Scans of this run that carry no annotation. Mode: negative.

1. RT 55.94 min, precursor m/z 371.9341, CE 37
m/z 126.9054  1.00

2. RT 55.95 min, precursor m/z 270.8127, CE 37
m/z 126.9053  1.00; 270.8134  0.03

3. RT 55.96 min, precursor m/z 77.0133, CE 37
m/z 71.8223  0.23; 74.7266  0.23; 77.0132  1.00

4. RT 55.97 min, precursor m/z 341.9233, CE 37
m/z 51.1524  0.02; 126.9054  1.00

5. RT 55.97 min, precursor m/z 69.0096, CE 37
m/z 53.2311  0.44; 53.8651  0.41; 56.2122  0.39; 69.0096  1.00

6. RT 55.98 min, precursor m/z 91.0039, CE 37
m/z 69.3715  0.61; 72.4145  1.00; 73.4146  0.60; 88.2722  0.64

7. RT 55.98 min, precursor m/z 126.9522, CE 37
m/z 126.9054  1.00; 127.0517  0.01

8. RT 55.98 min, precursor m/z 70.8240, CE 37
m/z 51.2397  1.00; 64.4165  0.91

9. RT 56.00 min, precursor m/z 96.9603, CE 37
m/z 70.9755  0.04; 93.1137  0.04; 96.9604  1.00

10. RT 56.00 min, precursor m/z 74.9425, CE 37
m/z 72.9934  1.00

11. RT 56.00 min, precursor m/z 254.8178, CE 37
m/z 56.1287  0.02; 66.5337  0.02; 70.8685  0.02; 98.8409  0.03; 126.9054  1.00; 131.7526  0.03; 254.8173  0.10

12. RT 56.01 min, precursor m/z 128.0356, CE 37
m/z 50.3436  0.16; 72.4164  0.35; 107.9314  0.16; 128.0356  1.00

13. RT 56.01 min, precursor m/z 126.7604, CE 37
m/z 126.9053  1.00

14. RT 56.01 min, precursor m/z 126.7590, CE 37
m/z 126.9054  1.00; 127.0484  0.01

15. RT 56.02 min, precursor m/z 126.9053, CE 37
m/z 126.9053  1.00

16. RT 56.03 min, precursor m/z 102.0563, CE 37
m/z 54.2596  0.14; 102.0565  1.00

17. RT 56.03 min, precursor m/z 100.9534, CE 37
m/z 84.9514  1.00

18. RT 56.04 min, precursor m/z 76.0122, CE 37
m/z 69.5092  0.06; 72.2884  0.10; 76.0123  1.00

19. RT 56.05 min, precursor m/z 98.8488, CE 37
m/z 82.9543  1.00

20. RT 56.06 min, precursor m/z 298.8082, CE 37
m/z 53.0479  0.44; 70.0036  0.40; 80.9861  0.41; 126.9052  1.00

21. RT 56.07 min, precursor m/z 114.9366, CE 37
m/z 53.5389  0.02; 65.2260  0.02; 71.2535  0.10; 75.8042  0.02; 83.8295  0.02; 91.0909  0.02; 91.4083  0.02; 97.3892  0.03; 114.9367  1.00

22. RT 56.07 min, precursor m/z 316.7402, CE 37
m/z 126.9055  0.20; 202.2492  0.03; 218.2158  0.02; 238.2805  0.02; 278.8783  0.02; 316.7403  1.00

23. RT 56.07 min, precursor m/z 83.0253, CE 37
m/z 65.1469  0.05; 83.0254  1.00

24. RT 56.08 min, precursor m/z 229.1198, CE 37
m/z 54.8301  0.82; 65.5226  0.77; 85.0297  1.00; 140.4039  0.65; 158.6502  0.73; 229.1208  0.84

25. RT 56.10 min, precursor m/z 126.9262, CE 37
m/z 126.9054  1.00

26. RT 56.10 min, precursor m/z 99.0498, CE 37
m/z 82.9544  1.00; 99.0500  0.14

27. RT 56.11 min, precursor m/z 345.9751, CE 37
m/z 66.0245  0.09; 71.0572  0.63; 100.9467  1.00; 213.0936  0.09

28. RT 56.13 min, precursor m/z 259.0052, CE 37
m/z 50.8458  0.49; 71.8677  1.00; 73.3245  0.54; 75.0090  0.74; 98.9038  0.59; 126.9683  0.51

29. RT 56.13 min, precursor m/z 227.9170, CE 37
m/z 70.9827  0.43; 100.9261  1.00; 109.0456  0.42; 174.1760  0.47

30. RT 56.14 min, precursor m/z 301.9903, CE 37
m/z 51.3877  0.05; 76.7839  0.06; 100.5890  0.05; 104.0121  0.05; 126.9054  1.00; 148.8008  0.04; 181.9271  0.05

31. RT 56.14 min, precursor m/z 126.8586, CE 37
m/z 126.9054  1.00

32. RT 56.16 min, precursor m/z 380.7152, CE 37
m/z 126.9054  1.00; 380.7160  0.13

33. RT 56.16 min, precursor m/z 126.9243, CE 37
m/z 126.9054  1.00; 127.0497  0.01

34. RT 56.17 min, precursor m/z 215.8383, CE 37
m/z 73.0241  0.03; 126.9052  0.48; 151.8773  0.02; 215.8385  1.00

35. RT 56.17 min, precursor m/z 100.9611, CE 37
m/z 84.9514  1.00

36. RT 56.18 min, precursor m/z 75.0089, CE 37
m/z 72.9932  0.07; 75.0089  1.00

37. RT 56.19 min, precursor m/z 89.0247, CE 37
m/z 72.6367  0.65; 89.0247  1.00

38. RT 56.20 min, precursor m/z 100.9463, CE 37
m/z 84.9515  0.05; 100.9464  1.00

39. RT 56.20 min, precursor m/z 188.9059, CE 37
m/z 63.8028  0.12; 81.2949  0.12; 85.0303  0.16; 86.2419  0.13; 120.9478  0.11; 126.4483  0.14; 174.8906  1.00

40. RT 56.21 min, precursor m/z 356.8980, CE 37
m/z 126.9055  1.00

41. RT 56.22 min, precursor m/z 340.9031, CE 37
m/z 80.1161  0.06; 92.7548  0.06; 94.8020  0.06; 126.9055  1.00; 127.6170  0.07; 263.1708  0.07

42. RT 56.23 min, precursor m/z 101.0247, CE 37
m/z 84.9514  1.00

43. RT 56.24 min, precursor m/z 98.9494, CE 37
m/z 82.9544  0.05; 98.9493  1.00

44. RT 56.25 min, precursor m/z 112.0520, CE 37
m/z 51.1743  0.10; 52.5226  0.11; 58.0826  0.13; 61.0036  0.11; 112.0521  1.00

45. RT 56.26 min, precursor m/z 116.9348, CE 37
m/z 73.0297  0.30; 75.6508  0.05; 81.6338  0.05; 97.4215  0.06; 102.4393  0.06; 116.9351  1.00

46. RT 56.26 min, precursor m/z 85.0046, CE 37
m/z 53.1152  0.20; 54.9950  0.20; 61.3422  0.22; 72.4007  0.30; 85.0045  1.00

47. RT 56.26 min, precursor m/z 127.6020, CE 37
m/z 113.0368  0.91; 120.8923  1.00

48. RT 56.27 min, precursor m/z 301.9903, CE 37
m/z 102.0563  0.03; 126.9053  1.00

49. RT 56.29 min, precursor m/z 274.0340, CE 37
m/z 59.1589  0.08; 60.7541  0.07; 78.7496  0.08; 79.7683  0.07; 98.9495  1.00; 114.6391  0.08; 144.8362  0.08; 184.0487  0.08; 212.4338  0.08; 235.7016  0.09

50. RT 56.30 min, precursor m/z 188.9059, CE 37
m/z 52.5185  0.40; 58.5457  0.39; 59.2902  0.39; 72.4142  0.71; 77.5981  0.41; 119.7494  0.42; 126.9053  1.00

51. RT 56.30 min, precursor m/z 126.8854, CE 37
m/z 126.9054  1.00

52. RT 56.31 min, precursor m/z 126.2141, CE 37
m/z 65.7186  0.52; 126.2150  1.00

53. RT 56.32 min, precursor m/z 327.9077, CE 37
m/z 70.8686  0.04; 126.9054  1.00

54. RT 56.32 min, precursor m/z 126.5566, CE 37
m/z 126.9054  1.00; 127.0491  0.01

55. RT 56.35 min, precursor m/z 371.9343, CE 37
m/z 126.9055  1.00

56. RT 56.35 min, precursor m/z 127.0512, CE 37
m/z 126.9053  1.00; 127.0496  0.01

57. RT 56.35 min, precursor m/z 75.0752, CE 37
m/z 72.9933  1.00; 75.0737  0.11

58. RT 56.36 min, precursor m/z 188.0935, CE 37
m/z 53.3780  0.37; 72.0456  1.00; 93.6820  0.48

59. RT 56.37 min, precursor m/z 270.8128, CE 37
m/z 70.8255  0.03; 126.9053  1.00

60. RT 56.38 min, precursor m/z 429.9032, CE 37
m/z 102.0566  0.02; 126.9055  1.00; 259.2288  0.02; 276.0597  0.02; 330.3933  0.02

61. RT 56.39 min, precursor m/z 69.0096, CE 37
m/z 54.4131  0.38; 69.0097  1.00

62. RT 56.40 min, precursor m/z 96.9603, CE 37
m/z 59.2865  0.03; 66.5444  0.03; 72.4140  0.06; 80.9519  0.03; 96.9603  1.00

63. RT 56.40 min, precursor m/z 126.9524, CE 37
m/z 126.9053  1.00

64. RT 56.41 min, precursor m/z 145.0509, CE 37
m/z 52.4511  0.90; 59.3941  1.00; 63.6856  0.90; 67.8469  0.89; 68.2493  0.88; 75.2148  0.96; 80.5500  0.93; 83.7139  0.95; 85.7428  0.87; 100.8816  0.86

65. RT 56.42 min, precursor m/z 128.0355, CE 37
m/z 68.8068  0.09; 71.6404  0.48; 72.0243  0.10; 79.0837  0.09; 97.3890  0.12; 117.5902  0.12; 128.0356  1.00

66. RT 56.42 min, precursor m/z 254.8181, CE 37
m/z 126.9054  1.00; 127.1220  0.03; 245.9962  0.03; 254.8183  0.15

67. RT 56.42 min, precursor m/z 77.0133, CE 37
m/z 74.6859  0.26; 77.0133  1.00

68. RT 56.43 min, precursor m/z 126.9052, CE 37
m/z 126.9054  1.00

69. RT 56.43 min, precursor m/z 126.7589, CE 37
m/z 126.9056  1.00; 127.0483  0.01

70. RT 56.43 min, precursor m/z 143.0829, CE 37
m/z 65.9640  0.87; 101.1977  1.00

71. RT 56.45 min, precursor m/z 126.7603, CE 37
m/z 126.9054  1.00; 127.0488  0.01

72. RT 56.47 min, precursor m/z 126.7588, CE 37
m/z 126.9053  1.00

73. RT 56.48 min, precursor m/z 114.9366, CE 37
m/z 55.4450  0.02; 56.1715  0.02; 71.3076  0.02; 71.3500  0.11; 78.8951  0.02; 90.4830  0.02; 108.9372  0.02; 114.9364  1.00

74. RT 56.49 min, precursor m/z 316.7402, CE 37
m/z 59.9843  0.02; 75.3078  0.02; 75.4100  0.02; 76.2839  0.02; 89.7357  0.02; 98.4211  0.02; 110.6982  0.02; 126.9051  0.23; 138.7490  0.02; 316.7405  1.00

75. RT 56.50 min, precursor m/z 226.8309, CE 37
m/z 51.0460  0.02; 71.0525  0.10; 99.9261  0.68; 226.8311  1.00

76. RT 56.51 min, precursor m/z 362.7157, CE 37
m/z 126.9055  0.94; 171.1498  0.07; 280.7829  0.07; 362.7156  1.00

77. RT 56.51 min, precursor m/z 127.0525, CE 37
m/z 126.9054  1.00; 127.0495  0.01

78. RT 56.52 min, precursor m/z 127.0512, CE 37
m/z 126.9054  1.00; 127.0486  0.01

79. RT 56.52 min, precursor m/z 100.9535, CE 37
m/z 84.9515  1.00

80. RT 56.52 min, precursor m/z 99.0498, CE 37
m/z 82.9544  1.00; 99.0476  0.23

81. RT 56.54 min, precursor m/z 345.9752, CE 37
m/z 50.2131  0.08; 65.5798  0.08; 83.4530  0.08; 95.2099  0.09; 100.9464  1.00; 225.3200  0.10

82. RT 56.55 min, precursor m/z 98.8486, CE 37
m/z 82.9544  1.00

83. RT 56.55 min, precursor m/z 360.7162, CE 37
m/z 60.3843  0.06; 96.3317  0.06; 120.2692  0.06; 121.6054  0.06; 126.9056  0.69; 150.0369  0.07; 360.7156  1.00

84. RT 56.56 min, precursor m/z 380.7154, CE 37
m/z 126.9053  1.00; 380.7158  0.12

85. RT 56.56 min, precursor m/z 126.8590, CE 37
m/z 126.9054  1.00; 127.0518  0.01

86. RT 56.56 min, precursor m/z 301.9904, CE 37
m/z 53.3254  0.04; 74.8258  0.04; 84.3814  0.05; 126.9056  1.00; 278.5034  0.04

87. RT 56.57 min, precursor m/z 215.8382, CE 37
m/z 71.9706  0.03; 88.9815  0.02; 126.9053  0.50; 215.8383  1.00

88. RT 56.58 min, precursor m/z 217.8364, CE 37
m/z 72.0653  0.05; 126.9057  0.47; 158.8156  0.04; 217.8366  1.00

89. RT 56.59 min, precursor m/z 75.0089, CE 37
m/z 72.9933  0.06; 75.0089  1.00

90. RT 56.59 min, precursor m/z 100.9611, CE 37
m/z 84.9514  1.00

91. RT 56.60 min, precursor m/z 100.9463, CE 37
m/z 84.9514  0.05; 100.9464  1.00

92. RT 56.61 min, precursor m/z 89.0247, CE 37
m/z 50.4723  0.24; 55.9549  0.22; 62.1878  0.23; 72.4129  0.34; 73.6639  0.24; 89.0247  1.00

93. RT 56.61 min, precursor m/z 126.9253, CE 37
m/z 126.9053  1.00

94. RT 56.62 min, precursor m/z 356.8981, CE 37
m/z 126.9054  1.00

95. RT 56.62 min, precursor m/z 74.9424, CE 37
m/z 72.9934  1.00

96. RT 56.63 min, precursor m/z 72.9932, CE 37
m/z 66.8583  0.20; 72.9933  1.00

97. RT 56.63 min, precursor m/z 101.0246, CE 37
m/z 84.9514  1.00

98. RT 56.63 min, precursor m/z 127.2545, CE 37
m/z 126.9055  1.00

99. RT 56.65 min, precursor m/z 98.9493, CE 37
m/z 82.9544  0.05; 98.9494  1.00

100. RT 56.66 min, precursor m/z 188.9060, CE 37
m/z 50.7150  0.12; 72.1581  0.19; 85.7074  0.11; 97.4487  0.11; 111.0088  0.15; 174.8903  1.00

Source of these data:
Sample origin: Mus musculus
Acquired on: Thermo Q Exactive Plus Orbitrap
Preparation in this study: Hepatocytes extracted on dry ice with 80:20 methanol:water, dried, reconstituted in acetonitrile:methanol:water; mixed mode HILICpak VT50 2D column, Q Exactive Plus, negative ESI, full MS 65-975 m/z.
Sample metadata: treatment: 5 mM glutamine resupply after glutamine-free medium; material: primary hepatocytes; time: 60 min after glutamine; genotype: wild type; chromatography: Other; HILICpak VT50 2D column (150 mm x 2.0 mm, 5 µm particle size, Shodex, Japan)
Dataset: GLS2KO vs WT mouse hepatocytes
